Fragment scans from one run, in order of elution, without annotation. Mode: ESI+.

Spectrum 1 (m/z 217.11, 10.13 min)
145.08 38
157.97 51
171.10 49
175.80 52
199.11 57
200.93 42
201.82 16
204.11 18
209.02 39
217.10 100

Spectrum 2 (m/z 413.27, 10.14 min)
300.87 26
301.14 30
302.14 28
309.95 28
341.24 37
364.48 29
368.86 32
371.16 28
411.37 29
413.26 100

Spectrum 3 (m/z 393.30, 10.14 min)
142.09 32
149.02 41
244.89 27
256.88 28
291.77 42
297.24 24
326.16 33
367.19 30
393.21 36
393.30 100

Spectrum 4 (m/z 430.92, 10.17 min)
190.14 60
222.87 50
226.95 57
282.87 100
318.87 58
320.88 47
400.85 51
428.22 50
429.24 68
431.29 47

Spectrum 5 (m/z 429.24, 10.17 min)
163.96 32
216.64 30
226.95 100
242.93 42
300.89 31
359.21 29
359.29 35
371.25 36
408.29 31
429.31 54

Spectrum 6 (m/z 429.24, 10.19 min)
158.96 68
161.02 43
216.93 48
226.95 100
313.93 41
324.33 40
324.84 50
330.88 40
403.86 47
427.25 40

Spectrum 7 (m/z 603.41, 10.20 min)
252.05 56
265.96 44
325.08 44
465.93 44
475.38 46
546.30 46
600.38 63
601.91 57
603.41 100
603.67 51

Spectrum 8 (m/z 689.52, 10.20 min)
233.03 33
323.14 42
353.24 35
412.85 41
413.27 34
599.79 38
607.81 36
623.77 32
626.73 43
689.51 100

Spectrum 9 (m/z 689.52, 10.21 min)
226.95 13
265.66 11
498.33 13
523.80 10
527.78 11
585.72 12
586.43 11
671.35 13
689.51 100
689.61 13

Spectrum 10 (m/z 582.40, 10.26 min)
242.02 46
243.94 31
308.91 33
416.88 32
429.40 32
447.92 34
497.36 32
535.84 34
579.61 35
582.39 100

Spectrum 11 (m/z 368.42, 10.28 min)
184.88 15
216.92 16
320.14 20
321.12 15
323.23 19
326.14 16
345.53 17
366.14 18
368.06 16
368.42 100

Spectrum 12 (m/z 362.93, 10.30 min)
133.21 44
158.97 100
226.95 36
230.13 42
283.87 36
296.87 46
300.89 40
342.24 40
363.17 36
363.28 43

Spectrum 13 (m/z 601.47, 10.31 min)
226.96 13
326.89 17
382.83 16
458.84 15
498.79 17
553.58 16
598.89 17
599.40 18
601.46 100
601.56 16

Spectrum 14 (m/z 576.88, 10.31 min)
172.11 88
177.11 92
274.85 76
308.90 73
362.87 97
371.88 80
392.85 81
503.84 88
574.38 90
576.89 100

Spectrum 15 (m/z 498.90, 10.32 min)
125.09 43
158.96 39
226.95 100
240.91 40
362.93 45
385.86 47
436.86 42
451.13 39
472.23 38
495.83 42

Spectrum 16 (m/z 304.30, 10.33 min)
149.12 38
256.88 19
280.87 35
297.24 13
304.25 19
304.30 100
304.46 5

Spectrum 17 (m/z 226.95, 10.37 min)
121.11 37
140.09 39
156.99 33
158.97 49
161.94 36
167.15 32
170.06 34
182.90 34
209.10 33
225.14 100

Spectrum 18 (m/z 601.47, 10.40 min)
262.85 36
357.17 27
425.88 24
429.80 23
465.23 24
491.87 24
528.75 24
584.82 24
598.92 26
601.46 100

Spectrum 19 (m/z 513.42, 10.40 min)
149.03 41
226.95 41
257.24 39
306.89 42
311.13 37
406.83 38
433.80 38
450.82 75
510.85 41
513.41 100

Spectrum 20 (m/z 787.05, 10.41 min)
242.49 60
317.21 67
347.18 67
541.28 59
651.07 59
670.83 59
714.33 61
731.71 67
738.73 100
784.78 60

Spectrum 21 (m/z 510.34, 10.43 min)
226.95 100
240.93 75
298.17 88
314.87 75
329.26 80
412.85 69
458.36 70
460.60 70
485.18 70
489.82 64

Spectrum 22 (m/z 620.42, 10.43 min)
265.19 39
347.90 37
461.78 38
486.80 61
539.71 39
597.87 48
601.76 44
617.42 100
618.38 45
620.42 77

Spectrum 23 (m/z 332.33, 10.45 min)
129.99 65
168.98 42
240.26 64
240.32 24
263.94 32
265.97 49
290.18 45
303.87 41
308.02 34
332.33 100

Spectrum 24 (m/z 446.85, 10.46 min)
226.95 100
242.92 39
243.94 39
260.31 52
353.04 37
408.87 37
432.81 36
444.33 36
444.49 37
444.79 43

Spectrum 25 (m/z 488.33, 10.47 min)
120.73 51
240.93 50
344.85 53
396.01 51
418.86 54
439.83 50
467.37 53
485.63 56
486.76 52
488.33 100

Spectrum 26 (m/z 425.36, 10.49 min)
226.68 20
226.95 18
231.21 18
278.91 18
288.92 18
290.73 20
334.22 17
376.90 20
419.48 18
425.36 100

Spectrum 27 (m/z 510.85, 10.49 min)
226.95 100
288.92 58
306.91 60
310.84 74
338.06 60
414.28 66
416.84 60
452.27 55
489.78 55
510.58 65

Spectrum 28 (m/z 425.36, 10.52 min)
112.32 30
220.93 49
222.91 56
308.90 50
343.84 26
344.85 26
377.89 29
385.17 31
423.27 26
425.36 100

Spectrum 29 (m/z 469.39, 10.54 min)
172.11 43
184.89 36
298.04 39
449.83 40
466.32 39
466.78 44
466.82 39
467.80 48
469.23 47
469.39 100

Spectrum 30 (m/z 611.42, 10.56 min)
282.07 34
368.82 33
474.30 31
502.87 33
512.79 36
560.38 35
574.31 33
580.09 33
609.34 100
611.43 44

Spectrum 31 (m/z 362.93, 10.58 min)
184.29 18
226.95 100
297.60 18
300.88 35
301.89 34
304.12 22
321.59 21
359.78 18
361.18 19
363.18 25

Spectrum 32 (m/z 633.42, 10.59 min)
158.96 65
216.92 26
284.90 31
362.94 25
431.87 27
460.81 23
631.45 38
633.41 100
633.45 50
633.56 24

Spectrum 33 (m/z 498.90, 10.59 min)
226.95 92
272.85 64
322.87 96
362.93 100
420.80 59
451.20 67
456.84 58
467.33 67
479.28 71
497.29 58

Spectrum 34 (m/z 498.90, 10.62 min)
166.09 32
226.95 100
354.11 35
392.87 37
427.34 31
436.86 64
455.14 38
469.90 32
496.81 34
498.84 36

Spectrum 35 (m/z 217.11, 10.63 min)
156.90 16
158.81 19
174.13 21
176.95 10
200.93 19
205.11 23
217.10 100
217.18 18

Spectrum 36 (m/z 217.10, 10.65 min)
115.27 14
154.57 18
159.69 15
184.46 17
193.36 21
200.92 31
208.71 18
215.12 16
217.05 14
217.10 100

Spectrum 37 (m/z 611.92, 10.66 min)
390.01 81
544.79 71
545.83 74
546.23 89
564.83 71
565.13 76
569.85 79
609.36 81
611.93 100
612.19 94

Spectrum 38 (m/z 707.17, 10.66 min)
145.96 20
173.12 25
226.96 24
450.29 30
489.35 30
594.84 21
673.78 22
705.51 29
707.18 100
707.49 26

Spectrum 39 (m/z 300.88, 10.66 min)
184.89 83
212.24 87
212.92 92
240.23 89
252.70 100
267.10 100
277.05 85
280.91 89
298.16 96
299.18 87

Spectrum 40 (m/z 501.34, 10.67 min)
133.83 38
158.96 51
184.89 41
226.95 100
362.92 43
390.86 47
442.95 41
499.10 42
499.36 45
501.34 78

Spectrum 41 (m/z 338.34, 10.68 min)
132.28 44
199.01 44
291.17 63
321.32 46
322.85 46
325.97 60
331.22 44
338.29 100
338.34 51
338.37 78

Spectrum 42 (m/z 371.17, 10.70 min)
191.34 33
287.04 31
301.21 35
320.85 32
368.42 39
369.25 31
369.29 38
369.38 45
369.42 58
371.16 100

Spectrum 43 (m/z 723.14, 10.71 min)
99.46 50
272.51 50
442.82 50
462.50 47
624.73 54
627.81 54
628.79 59
719.50 100
721.47 63
723.15 49

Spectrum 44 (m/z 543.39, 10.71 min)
240.23 68
270.97 90
273.18 78
323.88 70
449.89 70
500.79 75
531.16 94
540.84 90
541.87 76
543.38 100

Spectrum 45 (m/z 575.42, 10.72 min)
243.94 44
312.88 47
320.91 41
441.31 55
514.85 45
530.80 47
573.41 52
575.37 100
575.38 85
575.41 50

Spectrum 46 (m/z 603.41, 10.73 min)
209.13 36
240.93 30
268.87 33
278.40 28
300.87 33
316.87 38
511.75 31
560.81 32
601.47 98
603.40 100

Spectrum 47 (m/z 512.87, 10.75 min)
100.45 53
300.88 100
355.29 61
364.82 58
379.93 79
426.24 62
510.34 96
510.85 92
511.31 77
511.34 61

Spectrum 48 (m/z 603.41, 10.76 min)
134.67 34
220.15 35
357.91 36
362.83 35
556.77 34
599.89 41
601.40 38
601.46 52
603.40 100
603.48 48

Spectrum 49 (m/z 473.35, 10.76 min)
139.30 25
270.98 29
280.89 28
373.03 28
470.39 31
471.12 53
471.32 100
471.36 28
473.10 26
473.22 26

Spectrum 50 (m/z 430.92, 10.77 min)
199.61 30
226.95 100
229.96 32
246.80 34
294.94 35
300.88 38
322.88 34
412.39 29
428.30 35
429.32 73

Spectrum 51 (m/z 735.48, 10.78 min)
226.96 43
418.86 61
530.83 46
574.79 44
606.66 43
632.27 52
684.44 60
709.48 43
733.54 70
735.48 100

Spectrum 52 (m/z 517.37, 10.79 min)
175.97 49
226.94 42
243.94 100
244.05 50
300.89 50
362.23 49
422.84 50
437.29 41
515.35 47
517.37 95

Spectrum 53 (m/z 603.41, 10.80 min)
202.13 48
215.13 60
272.19 48
301.22 55
327.00 47
401.95 65
414.82 44
466.32 54
517.38 44
603.40 100

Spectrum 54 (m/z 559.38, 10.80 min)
244.91 27
302.17 27
312.88 28
330.89 53
362.86 34
444.89 47
450.82 27
512.86 33
522.77 29
559.38 100

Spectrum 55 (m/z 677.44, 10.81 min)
255.95 40
267.18 31
337.16 34
421.34 31
423.16 30
475.28 31
489.08 30
587.82 38
677.44 100
677.48 40

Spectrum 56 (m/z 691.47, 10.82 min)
362.83 58
388.27 49
415.85 43
417.91 45
422.82 57
493.24 47
589.76 43
648.70 51
689.53 74
691.46 100

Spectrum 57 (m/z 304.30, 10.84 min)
95.22 16
182.66 16
219.93 17
246.11 17
274.75 17
279.84 18
283.09 19
287.21 27
302.19 26
304.30 100

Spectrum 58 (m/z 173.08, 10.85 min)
127.95 80
141.98 100
144.00 80
146.09 69
157.08 64
159.09 71
160.10 91
160.97 78
173.12 78
173.28 69

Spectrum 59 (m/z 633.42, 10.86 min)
226.96 73
342.89 45
362.93 66
363.93 100
422.82 48
587.45 63
588.82 46
631.37 44
633.41 57
633.46 75

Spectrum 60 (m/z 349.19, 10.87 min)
173.74 23
214.97 15
259.87 16
278.89 9
301.89 24
320.90 27
347.21 30
349.12 32
349.19 100

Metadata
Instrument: maXis
Method: maXis
Run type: medium control
Study: M annularis microbial community isolates
